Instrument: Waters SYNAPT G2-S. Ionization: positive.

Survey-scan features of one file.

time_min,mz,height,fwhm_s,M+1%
3.72,144.392,4.8e2,4,-
3.72,168.087,4.3e2,9,-
3.73,205.052,9.0e2,12,15
3.73,209.128,5.6e2,5,-
3.73,144.419,5.1e2,16,-
3.73,774.074,4.7e2,13,48
3.75,689.579,1.0e3,7,-
3.75,814.105,8.9e2,6,139
3.77,813.599,2.1e3,7,58
3.77,751.592,1.2e3,6,55
3.77,689.087,6.6e2,8,76
3.80,688.583,1.8e3,9,28
3.80,814.097,8.9e2,7,138
3.81,183.112,9.9e2,6,-
3.81,223.144,4.4e2,3,-
3.83,204.149,1.6e3,3,-
3.83,172.108,8.4e2,4,-
3.83,398.032,5.6e2,14,-
3.83,523.045,5.3e2,13,-
3.85,773.071,1.9e3,16,-
3.85,143.117,1.5e3,4,-
3.85,178.086,4.8e2,6,-
3.87,138.102,1.2e3,8,-
3.87,225.123,8.6e2,3,-
3.87,100.075,7.1e2,5,-
3.87,413.999,5.8e2,7,-
3.87,269.094,4.1e2,5,-
3.88,773.078,1.5e3,10,-
3.88,120.102,1.0e3,4,-
3.88,209.129,9.1e2,4,-
3.88,398.020,6.1e2,9,-
3.88,775.069,5.5e2,16,-
3.88,155.081,5.4e2,4,-
3.88,158.129,4.3e2,8,-
3.90,431.095,1.6e3,9,-
3.90,255.065,1.2e3,7,21
3.90,180.101,8.5e2,6,-
3.90,159.121,6.9e2,9,-
3.90,170.063,4.9e2,4,-
3.92,274.118,1.6e3,5,16
3.92,514.533,6.5e2,22,-
3.92,251.038,4.8e2,4,-
3.93,159.113,8.1e2,4,-
3.93,152.070,6.4e2,7,-
3.95,458.470,6.1e2,28,-
3.97,168.149,6.0e2,6,-
3.97,109.101,4.3e2,18,-
3.99,211.108,2.0e3,5,14
3.99,124.112,5.7e2,3,-
3.99,220.143,4.7e2,5,-
3.99,235.131,4.1e2,17,-
4.00,149.021,8.2e2,13,-
4.00,357.278,6.6e2,11,-
4.00,341.026,5.8e2,12,-
4.00,163.969,5.1e2,14,-
4.00,240.268,4.9e2,34,-
4.00,189.017,4.5e2,17,-
4.00,227.139,4.0e2,31,-
4.02,114.091,1.7e3,5,-
4.04,428.187,1.0e3,15,23
4.04,128.042,8.2e2,16,-
4.07,226.143,2.0e3,19,-
4.07,124.024,1.5e3,22,-
4.07,391.207,1.5e3,5,-
4.07,195.112,6.0e2,7,-
4.07,180.138,5.0e2,19,-
4.08,467.161,5.7e2,16,-
4.12,444.160,9.0e2,13,18
4.12,143.030,7.6e2,17,-
4.12,305.185,5.3e2,10,-
4.12,236.022,5.2e2,17,-
4.12,227.145,4.7e2,6,-
4.12,235.134,4.4e2,15,-
4.13,284.330,1.2e3,28,-
4.13,134.096,9.8e2,15,17
4.13,116.047,7.2e2,14,-
4.13,182.190,5.4e2,25,-
4.13,483.134,4.0e2,5,-
4.15,239.138,2.1e3,12,19
4.15,260.148,1.6e3,6,-
4.15,206.117,5.6e2,9,-
4.17,403.188,1.6e3,14,27
4.17,133.076,1.2e3,20,-
4.17,160.037,1.2e3,18,-
4.17,136.039,6.8e2,14,-
4.17,197.128,6.4e2,15,-
4.17,120.044,5.0e2,16,-
4.17,275.102,4.3e2,7,-
4.19,220.045,7.9e2,15,-
4.19,287.160,7.6e2,11,28
4.19,110.060,5.6e2,6,-
4.19,307.200,4.2e2,6,-
4.19,209.117,4.1e2,14,-
4.19,180.051,4.1e2,8,-
4.20,130.086,4.7e2,16,-
4.22,124.087,1.7e3,11,-
4.22,166.097,1.0e3,11,-
4.22,220.117,9.9e2,6,-
4.22,319.200,9.2e2,5,-
4.22,170.092,8.7e2,8,-
4.22,157.060,7.5e2,5,18
4.22,114.091,7.2e2,4,-
4.22,194.091,4.3e2,10,-
4.22,184.096,4.1e2,7,-
4.24,431.095,2.3e3,6,29
4.24,255.065,1.5e3,8,26
4.24,141.065,8.8e2,5,-
4.24,181.061,8.0e2,4,-
4.24,133.031,7.1e2,14,-
4.24,205.052,6.8e2,10,-
4.24,334.337,5.7e2,29,-
4.24,241.154,4.6e2,8,-
4.24,240.266,4.0e2,16,-
4.25,225.123,2.1e3,4,-
4.25,176.010,1.6e3,4,-
4.25,132.021,1.2e3,4,-
4.25,469.050,9.8e2,5,-
4.25,375.212,5.0e2,4,-
4.27,225.969,2.1e3,7,-
4.27,288.014,2.0e3,3,-
4.27,364.903,1.6e3,4,-
4.27,212.068,6.6e2,7,-
4.27,363.070,4.6e2,3,-
4.29,278.951,1.9e3,5,-
4.29,203.931,1.6e3,7,-
4.29,392.905,1.5e3,7,-
4.29,301.908,1.3e3,7,-
4.29,178.873,7.2e2,7,-
4.29,617.875,6.1e2,5,-
4.29,294.927,5.9e2,5,-
4.29,507.008,5.8e2,5,-
4.29,421.921,4.9e2,4,-
4.31,764.735,1.2e3,9,-
4.31,610.848,9.8e2,7,-
4.31,715.850,9.1e2,6,-
4.31,470.804,6.9e2,8,-
4.31,597.835,6.2e2,5,-
4.31,372.829,5.9e2,15,-
4.31,572.881,4.4e2,9,-
4.31,250.982,4.2e2,5,-
4.34,666.761,1.5e3,7,-
4.34,766.731,8.9e2,6,-
4.34,512.872,8.6e2,8,-
4.34,568.780,7.9e2,14,-
4.34,791.791,7.8e2,14,23
4.34,316.920,6.8e2,7,-
4.34,800.724,6.1e2,7,-
4.34,588.859,4.0e2,7,-
4.35,238.913,2.3e3,12,-
4.35,514.829,4.9e2,11,-
4.37,144.048,1.7e3,5,-
4.37,216.977,5.0e2,9,-
4.39,265.111,8.3e2,5,-
4.46,140.937,7.3e2,12,-
4.46,766.739,5.1e2,7,-
4.47,789.791,2.0e3,4,-
4.47,666.757,1.2e3,14,-
4.47,597.832,7.9e2,4,-
4.47,668.756,6.9e2,5,-
4.47,669.867,5.4e2,10,-
4.47,571.886,5.0e2,5,-
4.47,570.778,4.7e2,8,-
4.47,572.876,4.2e2,7,-
4.49,301.908,1.7e3,6,-
4.49,399.884,1.5e3,5,-
4.49,695.811,1.3e3,5,-
4.49,758.806,1.1e3,5,-
4.49,376.927,9.3e2,5,-
4.49,427.134,6.5e2,5,-
4.49,212.068,6.2e2,5,-
4.49,294.928,5.2e2,7,-
4.49,465.092,4.7e2,5,-
4.49,394.904,4.4e2,6,-
4.51,278.951,1.7e3,9,27
4.51,179.982,1.2e3,6,-
4.51,560.855,1.1e3,4,-
4.51,658.830,1.0e3,4,-
4.51,178.873,8.2e2,7,-
4.51,334.338,5.8e2,9,-
4.51,562.854,4.8e2,4,-
4.51,378.925,4.6e2,4,-
4.52,160.097,1.5e3,8,16
4.52,756.811,9.7e2,5,29
4.52,462.880,9.6e2,7,-
4.52,293.029,9.3e2,8,-
4.52,114.091,8.8e2,7,-
4.52,625.849,6.9e2,7,-
4.52,225.123,6.8e2,9,-
4.52,266.996,5.6e2,11,-
4.52,282.066,4.1e2,4,-
4.54,132.102,1.8e3,7,12
4.54,403.188,5.8e2,7,-
4.54,255.134,5.3e2,14,-
4.56,279.110,7.6e2,7,-
4.56,427.967,6.5e2,7,-
4.56,226.083,5.2e2,9,-
4.58,182.058,1.6e3,9,16
4.58,242.078,1.1e3,8,-
4.58,286.121,9.6e2,5,-
4.60,527.872,2.2e3,9,-
